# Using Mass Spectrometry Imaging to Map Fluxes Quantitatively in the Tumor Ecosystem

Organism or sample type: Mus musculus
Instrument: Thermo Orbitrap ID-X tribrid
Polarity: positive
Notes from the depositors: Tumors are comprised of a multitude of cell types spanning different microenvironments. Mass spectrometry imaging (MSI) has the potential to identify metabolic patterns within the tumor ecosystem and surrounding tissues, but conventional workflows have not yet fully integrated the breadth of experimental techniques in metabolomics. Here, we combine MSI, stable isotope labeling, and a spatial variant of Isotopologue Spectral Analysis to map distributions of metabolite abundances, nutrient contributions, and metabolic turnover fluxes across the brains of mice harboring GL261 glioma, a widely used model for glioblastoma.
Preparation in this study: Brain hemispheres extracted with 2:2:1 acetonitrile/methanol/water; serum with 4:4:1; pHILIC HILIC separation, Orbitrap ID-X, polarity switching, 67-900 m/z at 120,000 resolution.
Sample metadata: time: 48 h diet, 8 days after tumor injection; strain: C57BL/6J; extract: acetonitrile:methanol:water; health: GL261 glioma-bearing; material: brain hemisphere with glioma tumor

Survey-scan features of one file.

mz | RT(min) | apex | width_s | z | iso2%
733.557 | 3.13 | 4.1e3 | 24 | - | -
86.096 | 3.13 | 3.6e3 | 15 | - | -
158.045 | 3.13 | 3.2e3 | 19 | - | -
371.315 | 3.13 | 3.2e3 | 15 | - | -
150.055 | 3.13 | 3.1e3 | 21 | - | -
468.337 | 3.13 | 2.9e3 | 17 | - | -
215.139 | 3.13 | 2.6e3 | 17 | - | -
113.035 | 3.16 | 2.3e4 | 11 | - | -
189.087 | 3.16 | 1.9e4 | 15 | - | -
184.060 | 3.16 | 1.5e4 | 15 | - | -
245.077 | 3.16 | 1.2e4 | 11 | - | -
449.010 | 3.16 | 1.1e4 | 17 | - | -
133.063 | 3.16 | 1.0e4 | 20 | - | -
269.124 | 3.16 | 8.2e3 | 18 | - | -
427.028 | 3.16 | 7.5e3 | 11 | - | -
253.093 | 3.16 | 6.8e3 | 15 | - | -
241.150 | 3.16 | 6.6e3 | 13 | - | -
371.032 | 3.16 | 5.8e3 | 9 | - | -
117.032 | 3.16 | 5.7e3 | 13 | - | -
338.341 | 3.16 | 4.9e3 | 21 | - | -
191.102 | 3.16 | 4.6e3 | 9 | - | -
90.055 | 3.16 | 4.5e3 | 11 | - | -
292.102 | 3.16 | 4.4e3 | 13 | - | -
232.129 | 3.16 | 3.2e3 | 15 | - | -
205.125 | 3.16 | 2.6e3 | 11 | - | -
132.102 | 3.19 | 1.4e4 | 18 | - | -
274.092 | 3.19 | 1.0e4 | 19 | - | -
158.154 | 3.19 | 8.1e3 | 43 | - | -
563.066 | 3.19 | 6.6e3 | 13 | - | -
171.149 | 3.19 | 5.7e3 | 28 | - | -
497.132 | 3.19 | 5.1e3 | 9 | - | -
125.107 | 3.19 | 4.8e3 | 49 | - | -
526.987 | 3.19 | 4.8e3 | 9 | - | -
728.558 | 3.19 | 3.7e3 | 43 | - | -
258.144 | 3.19 | 3.2e3 | 11 | - | -
138.066 | 3.19 | 2.7e3 | 32 | - | -
150.112 | 3.22 | 4.2e4 | 15 | 1 | -
198.087 | 3.22 | 2.6e4 | 17 | - | -
137.040 | 3.22 | 1.2e4 | 15 | - | -
150.111 | 3.22 | 8.6e3 | 13 | - | -
219.094 | 3.22 | 7.2e3 | 18 | - | -
404.142 | 3.22 | 4.2e3 | 13 | - | -
138.029 | 3.22 | 3.8e3 | 15 | - | -
812.609 | 3.22 | 3.1e3 | 19 | - | -
241.079 | 3.25 | 3.2e4 | 17 | 1 | -
85.028 | 3.25 | 1.2e4 | 13 | - | -
152.056 | 3.25 | 1.1e4 | 15 | - | -
175.002 | 3.25 | 9.9e3 | 15 | - | -
118.123 | 3.25 | 6.9e3 | 15 | - | -
80.045 | 3.25 | 6.4e3 | 21 | - | -
261.088 | 3.25 | 5.7e3 | 13 | - | -
298.114 | 3.25 | 4.9e3 | 7 | - | -
152.082 | 3.25 | 4.7e3 | 45 | - | -
221.112 | 3.25 | 4.6e3 | 18 | - | -
633.170 | 3.25 | 4.4e3 | 11 | - | -
227.069 | 3.25 | 3.8e3 | 11 | - | -
87.044 | 3.25 | 3.8e3 | 17 | - | -
269.113 | 3.25 | 3.6e3 | 13 | - | -
365.206 | 3.25 | 3.1e3 | 24 | - | -
239.149 | 3.25 | 3.1e3 | 41 | - | -
119.035 | 3.29 | 7.2e4 | 9 | 1 | -
110.035 | 3.29 | 4.4e4 | 15 | - | -
137.039 | 3.29 | 2.9e4 | 9 | - | -
94.040 | 3.29 | 1.5e4 | 9 | - | -
217.118 | 3.29 | 1.3e4 | 11 | - | -
202.071 | 3.29 | 8.0e3 | 9 | - | -
160.031 | 3.29 | 7.3e3 | 17 | - | -
137.031 | 3.29 | 6.8e3 | 20 | - | -
137.059 | 3.29 | 5.3e3 | 17 | - | -
384.772 | 3.29 | 4.2e3 | 20 | - | -
137.094 | 3.29 | 4.0e3 | 17 | - | -
159.026 | 3.32 | 2.9e4 | 15 | - | -
138.041 | 3.32 | 2.7e4 | 13 | - | -
295.066 | 3.32 | 2.0e4 | 15 | - | -
119.034 | 3.32 | 1.8e4 | 11 | - | -
161.092 | 3.32 | 1.8e4 | 9 | - | -
273.079 | 3.32 | 1.6e4 | 13 | 1 | -
258.170 | 3.32 | 1.5e4 | 13 | - | -
110.034 | 3.32 | 1.0e4 | 20 | - | -
332.325 | 3.32 | 8.7e3 | 32 | - | -
187.107 | 3.32 | 8.1e3 | 17 | - | -
137.034 | 3.32 | 7.1e3 | 15 | - | -
229.151 | 3.32 | 6.5e3 | 20 | - | -
576.410 | 3.32 | 4.1e3 | 36 | - | -
137.025 | 3.32 | 3.7e3 | 17 | - | -
197.059 | 3.32 | 3.5e3 | 11 | - | -
170.117 | 3.32 | 3.4e3 | 11 | - | -
337.004 | 3.32 | 3.4e3 | 11 | - | -
137.527 | 3.32 | 3.3e3 | 15 | - | -
229.155 | 3.35 | 5.2e4 | 20 | 1 | -
241.151 | 3.35 | 1.2e4 | 11 | - | -
137.038 | 3.35 | 1.2e4 | 19 | - | -
172.060 | 3.35 | 1.2e4 | 11 | - | -
137.036 | 3.35 | 1.0e4 | 20 | - | -
103.075 | 3.35 | 6.1e3 | 19 | - | -
151.061 | 3.35 | 5.2e3 | 17 | - | -
585.048 | 3.35 | 4.4e3 | 13 | - | -
342.337 | 3.35 | 4.1e3 | 34 | - | -
203.082 | 3.35 | 3.7e3 | 11 | - | -
219.136 | 3.35 | 3.6e3 | 24 | - | -
